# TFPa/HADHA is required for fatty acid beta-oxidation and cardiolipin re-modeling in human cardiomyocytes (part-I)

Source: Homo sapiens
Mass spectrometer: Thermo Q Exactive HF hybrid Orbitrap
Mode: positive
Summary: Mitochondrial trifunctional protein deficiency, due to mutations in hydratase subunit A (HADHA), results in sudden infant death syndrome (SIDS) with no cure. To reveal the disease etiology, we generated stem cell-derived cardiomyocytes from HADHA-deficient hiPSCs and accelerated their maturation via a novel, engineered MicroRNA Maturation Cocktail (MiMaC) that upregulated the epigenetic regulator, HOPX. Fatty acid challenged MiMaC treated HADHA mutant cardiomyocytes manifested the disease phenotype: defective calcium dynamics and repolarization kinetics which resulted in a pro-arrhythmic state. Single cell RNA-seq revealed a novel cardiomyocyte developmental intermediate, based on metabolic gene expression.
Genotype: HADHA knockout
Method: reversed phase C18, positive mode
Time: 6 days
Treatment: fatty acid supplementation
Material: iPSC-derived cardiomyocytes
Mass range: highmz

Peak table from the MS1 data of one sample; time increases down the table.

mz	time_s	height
1689.072	262	4.5e4
1734.533	262	4.5e4
1722.527	262	4.2e4
1435.549	262	4.0e4
1539.657	262	3.9e4
1840.060	262	3.8e4
1323.255	262	3.7e4
1750.038	262	7.4e4
1271.717	262	3.9e4
1609.031	263	3.6e4
1307.698	263	1.3e5
1323.759	263	4.9e4
1482.053	263	4.6e4
1761.015	263	4.5e4
1769.087	263	8.5e4
1739.023	263	4.7e4
1736.996	263	3.8e4
1762.027	263	4.9e4
1613.064	263	8.0e4
1635.048	263	7.9e4
1790.060	263	7.4e4
1683.084	263	6.6e4
1362.006	263	5.4e4
1727.044	264	4.7e4
1664.090	264	6.9e4
1788.046	264	6.7e4
1737.015	264	4.6e4
1723.095	264	4.2e4
1363.511	264	4.1e4
1622.066	264	4.0e4
1688.998	264	3.6e4
1685.074	264	6.9e4
1667.029	264	4.6e4
1715.028	264	4.1e4
1733.985	264	3.9e4
1643.034	265	4.5e4
1362.507	265	7.3e4
1662.075	266	5.4e4
1486.086	266	8.8e4
1219.728	266	4.2e4
1509.069	266	5.2e4
1685.056	267	4.9e4
1572.034	267	4.0e4
1497.102	267	4.5e4
1731.996	267	3.9e4
1275.757	268	3.2e5
1532.069	268	8.2e4
1521.103	268	7.8e4
1508.067	268	6.5e4
1591.057	268	4.8e4
1722.003	268	4.1e4
1614.037	268	4.0e4
1710.047	268	4.0e4
1241.786	268	3.8e4
1723.999	268	3.8e4
1228.277	268	3.7e4
1510.086	268	1.4e5
1253.779	268	1.2e5
1252.282	268	6.1e4
1267.749	268	5.8e4
1660.054	268	5.7e4
1499.116	268	5.6e4
1736.975	268	5.0e4
1222.802	268	4.9e4
1547.111	268	4.7e4
1260.770	268	3.8e4
1659.532	268	3.7e4
1616.047	268	8.0e4
1638.055	268	6.8e4
1392.030	268	5.7e4
1782.980	268	4.5e4
1613.555	268	4.2e4
1744.975	268	3.8e4
1444.069	268	3.8e4
1759.987	268	3.7e4
1475.116	268	3.7e4
1997.839	268	3.7e4
1211.301	268	3.7e4
1582.087	268	3.0e5
1634.119	268	2.1e5
1534.084	268	1.8e5
1685.069	268	9.7e4
1641.081	268	8.1e4
1711.064	268	6.6e4
1621.055	268	5.8e4
1650.067	268	5.8e4
1205.319	268	5.2e4
1261.779	268	5.2e4
1700.020	268	5.0e4
1633.042	268	4.9e4
1680.036	268	4.9e4
1585.593	268	4.7e4
1743.007	268	4.6e4
1682.034	268	4.6e4
1272.776	268	4.5e4
1257.300	268	4.3e4
1230.784	268	4.3e4
1985.835	268	4.2e4
1254.293	268	4.0e4
1596.579	268	3.9e4
